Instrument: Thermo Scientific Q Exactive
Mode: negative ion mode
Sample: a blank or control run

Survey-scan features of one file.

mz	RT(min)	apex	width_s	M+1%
235.954	17.05	2.7e5	3	-
222.893	17.05	2.4e5	2	-
330.964	17.05	2.2e5	6	-
358.953	17.05	1.6e5	7	-
540.912	17.05	1.4e5	2	-
232.925	17.05	1.2e5	5	-
458.910	17.05	1.1e5	3	-
462.938	17.05	3.0e5	9	-
162.940	17.05	2.0e5	4	-
436.928	17.05	1.8e5	4	-
173.957	17.05	1.6e5	4	-
486.982	17.05	1.3e5	2	-
154.947	17.06	3.5e5	4	-
313.931	17.06	1.8e5	2	-
278.001	17.06	1.7e5	2	-
140.009	17.06	1.2e5	3	-
131.083	17.06	1.0e5	5	-
200.955	17.06	8.1e5	25	-
82.003	17.06	3.4e5	2	-
141.965	17.06	2.5e5	6	-
470.925	17.07	2.3e5	5	-
287.977	17.07	2.0e5	8	-
142.322	17.07	1.7e5	1	-
388.922	17.07	1.5e5	7	-
196.994	17.07	4.2e5	6	-
180.931	17.07	3.0e5	6	-
392.938	17.07	2.8e5	6	-
484.920	17.07	1.7e5	6	-
340.990	17.07	1.7e5	2	-
344.809	17.07	1.5e5	5	-
518.931	17.07	1.4e5	4	-
224.165	17.07	1.4e5	3	-
600.934	17.07	1.4e5	6	-
434.948	17.08	8.7e5	12	-
118.970	17.08	5.3e5	6	-
304.850	17.08	4.6e5	2	-
380.935	17.08	4.0e5	10	-
532.925	17.08	1.3e5	9	-
342.896	17.08	1.3e5	4	-
75.009	17.08	9.1e5	13	-
247.985	17.08	6.8e5	14	-
384.951	17.08	2.6e5	7	-
101.011	17.08	1.9e5	8	-
544.940	17.08	1.8e5	7	-
474.941	17.08	1.5e5	4	-
245.997	17.08	1.4e5	6	-
100.010	17.09	5.4e5	30	-
305.197	17.09	4.6e5	4	-
87.009	17.09	4.2e5	5	-
99.038	17.09	3.2e5	3	-
622.916	17.09	2.2e5	3	-
263.151	17.09	1.7e5	6	-
496.949	17.09	1.5e5	2	-
481.953	17.09	1.5e5	4	-
223.128	17.09	9.1e5	5	-
556.944	17.09	2.6e5	5	-
329.979	17.09	1.2e5	4	-
468.946	17.10	7.4e5	20	-
304.853	17.10	6.4e5	4	-
386.781	17.10	2.5e5	4	-
109.041	17.10	2.3e5	2	-
118.993	17.10	1.6e5	2	-
343.983	17.10	1.5e5	6	-
123.056	17.10	1.3e5	5	-
638.947	17.10	3.8e5	8	-
222.895	17.10	3.5e5	3	-
369.980	17.10	2.8e5	3	-
138.988	17.10	2.5e5	4	-
262.875	17.10	2.2e5	6	-
524.938	17.10	1.9e5	4	-
118.041	17.10	1.6e5	2	-
122.025	17.10	1.6e5	4	-
660.956	17.10	1.6e5	7	-
592.945	17.10	1.4e5	3	-
346.010	17.10	1.3e5	5	-
222.911	17.11	1.1e6	3	-
516.951	17.11	8.7e5	11	20
131.071	17.11	1.9e5	7	-
152.064	17.11	1.8e5	118	-
305.194	17.11	8.3e5	5	-
329.988	17.11	6.6e5	19	37
227.005	17.11	3.9e5	7	-
99.037	17.11	3.5e5	8	-
224.015	17.11	3.0e5	2	-
144.024	17.11	2.6e5	2	-
263.149	17.11	2.6e5	2	-
546.962	17.11	1.9e5	2	-
520.973	17.11	1.8e5	2	-
590.942	17.11	1.7e5	1	-
307.003	17.11	1.7e5	2	-
614.929	17.11	1.6e5	2	-
142.075	17.12	4.9e5	5	-
412.967	17.12	4.0e5	9	-
387.270	17.12	3.1e5	4	-
563.957	17.12	1.9e5	4	-
435.952	17.12	1.3e5	4	-
550.949	17.12	6.1e5	24	-
299.006	17.12	2.3e5	1	-
227.087	17.12	1.7e5	2	-
469.356	17.12	1.7e5	2	-
